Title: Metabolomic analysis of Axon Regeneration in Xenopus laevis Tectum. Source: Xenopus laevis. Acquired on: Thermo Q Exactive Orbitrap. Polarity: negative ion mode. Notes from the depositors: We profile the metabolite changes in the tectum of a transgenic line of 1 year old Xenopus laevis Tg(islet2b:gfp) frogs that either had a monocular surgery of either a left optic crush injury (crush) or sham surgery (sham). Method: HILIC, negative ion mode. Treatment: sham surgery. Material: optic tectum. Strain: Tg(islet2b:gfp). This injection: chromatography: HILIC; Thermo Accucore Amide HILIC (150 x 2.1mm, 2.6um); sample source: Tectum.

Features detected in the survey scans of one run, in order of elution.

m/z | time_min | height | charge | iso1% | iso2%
92.9277 | 7.79 | 3.5e4 | - | - | -
135.0749 | 7.81 | 4.9e5 | - | - | -
128.9586 | 7.81 | 2.7e5 | - | - | -
132.8669 | 7.81 | 1.2e5 | - | - | -
140.9852 | 7.84 | 3.4e5 | - | - | -
131.0452 | 7.84 | 4.5e4 | - | - | -
75.0075 | 7.86 | 4.6e5 | - | - | -
190.9280 | 7.86 | 3.1e5 | - | - | -
104.9527 | 7.86 | 1.3e5 | - | - | -
140.9119 | 7.86 | 1.1e5 | - | - | -
83.0238 | 7.86 | 1.0e5 | - | - | -
170.8702 | 7.86 | 6.6e4 | - | - | -
106.0399 | 7.88 | 5.7e5 | - | - | -
162.8384 | 7.88 | 4.6e5 | - | - | -
136.8916 | 7.88 | 2.3e5 | - | - | -
204.9438 | 7.88 | 6.1e4 | - | - | -
172.8672 | 7.88 | 3.5e4 | - | - | -
134.0350 | 7.88 | 3.5e4 | - | - | -
163.8966 | 7.88 | 3.5e4 | - | - | -
107.0240 | 7.88 | 3.4e4 | - | - | -
96.9589 | 7.90 | 3.1e5 | - | - | -
192.9284 | 7.90 | 1.6e5 | - | - | -
105.9593 | 7.90 | 1.3e5 | - | - | -
149.9360 | 7.90 | 1.3e5 | - | - | -
145.0511 | 7.90 | 3.2e4 | - | - | -
131.9147 | 7.91 | 3.2e5 | - | - | -
132.8992 | 7.91 | 2.0e5 | - | - | -
116.9198 | 7.93 | 4.9e5 | 1 | 8 | -
132.9225 | 7.93 | 4.3e5 | - | - | -
142.9281 | 7.93 | 2.5e5 | - | - | -
189.9206 | 7.93 | 2.2e5 | - | - | -
179.8917 | 7.93 | 2.1e5 | - | - | -
137.8909 | 7.93 | 1.4e5 | - | - | -
160.9176 | 7.93 | 6.9e4 | - | - | -
91.0110 | 7.93 | 4.7e4 | - | - | -
135.0749 | 7.97 | 5.0e5 | - | - | -
102.9557 | 7.97 | 3.2e5 | - | - | -
80.9736 | 7.97 | 2.3e5 | - | - | -
129.0547 | 7.97 | 2.1e5 | - | - | -
82.9707 | 7.97 | 9.1e4 | - | - | -
169.8733 | 7.97 | 4.5e4 | - | - | -
188.9713 | 7.98 | 1.0e5 | - | - | -
154.9179 | 7.98 | 8.4e4 | - | - | -
127.0003 | 8.00 | 2.4e5 | - | - | -
215.9365 | 8.00 | 7.9e4 | - | - | -
156.0559 | 8.00 | 6.5e4 | - | - | -
157.9305 | 8.00 | 3.8e4 | - | - | -
96.9589 | 8.02 | 5.2e5 | - | - | -
128.9586 | 8.02 | 1.7e5 | - | - | -
164.9468 | 8.02 | 7.3e4 | - | - | -
169.8629 | 8.04 | 6.0e4 | - | - | -
114.9888 | 8.04 | 5.3e4 | - | - | -
82.9529 | 8.05 | 4.9e5 | - | - | -
186.1032 | 8.05 | 4.8e5 | - | - | -
131.9147 | 8.05 | 4.4e5 | - | - | -
142.9281 | 8.05 | 4.2e5 | - | - | -
132.8992 | 8.05 | 4.2e5 | - | - | -
113.9252 | 8.05 | 3.8e5 | - | - | -
189.9311 | 8.05 | 3.5e5 | 1 | 4 | -
189.9206 | 8.05 | 3.2e5 | - | - | -
179.8917 | 8.05 | 3.1e5 | - | - | -
243.9681 | 8.05 | 2.9e5 | - | - | -
117.9180 | 8.05 | 2.5e5 | - | - | -
173.0844 | 8.05 | 2.4e5 | - | - | -
117.9276 | 8.05 | 2.3e5 | - | - | -
150.8887 | 8.05 | 1.6e5 | - | - | -
145.9408 | 8.05 | 1.5e5 | - | - | -
188.9492 | 8.05 | 1.1e5 | - | - | -
245.0434 | 8.05 | 1.1e5 | - | - | -
181.8887 | 8.05 | 1.0e5 | - | - | -
133.9226 | 8.05 | 9.5e4 | - | - | -
307.9904 | 8.05 | 8.1e4 | - | - | -
138.8891 | 8.05 | 7.2e4 | - | - | -
130.9280 | 8.05 | 5.6e4 | - | - | -
152.8857 | 8.05 | 5.4e4 | - | - | -
171.8598 | 8.05 | 5.2e4 | - | - | -
196.9010 | 8.05 | 4.8e4 | - | - | -
201.9572 | 8.05 | 4.6e4 | - | - | -
318.0191 | 8.05 | 4.3e4 | - | - | -
165.0004 | 8.05 | 3.6e4 | - | - | -
160.8413 | 8.07 | 7.3e5 | - | - | -
102.9557 | 8.07 | 3.0e5 | - | - | -
164.8354 | 8.07 | 2.1e5 | - | - | -
188.9712 | 8.07 | 9.7e4 | - | - | -
255.8223 | 8.07 | 4.9e4 | - | - | -
104.9527 | 8.09 | 1.1e5 | - | - | -
105.0182 | 8.12 | 5.1e5 | - | - | -
127.0003 | 8.12 | 2.7e5 | - | - | -
90.9932 | 8.12 | 6.7e4 | - | - | -
91.0126 | 8.12 | 6.1e4 | - | - | -
257.8194 | 8.12 | 3.5e4 | - | - | -
164.8386 | 8.12 | 3.3e4 | - | - | -
167.9310 | 8.16 | 2.5e5 | - | - | -
100.9248 | 8.16 | 1.9e5 | - | - | -
118.9258 | 8.16 | 5.6e4 | - | - | -
248.9741 | 8.16 | 3.3e4 | - | - | -
188.9713 | 8.25 | 1.3e5 | - | - | -
132.9225 | 8.26 | 6.1e5 | - | - | -
131.9147 | 8.26 | 4.0e5 | - | - | -
142.9281 | 8.26 | 3.6e5 | - | - | -
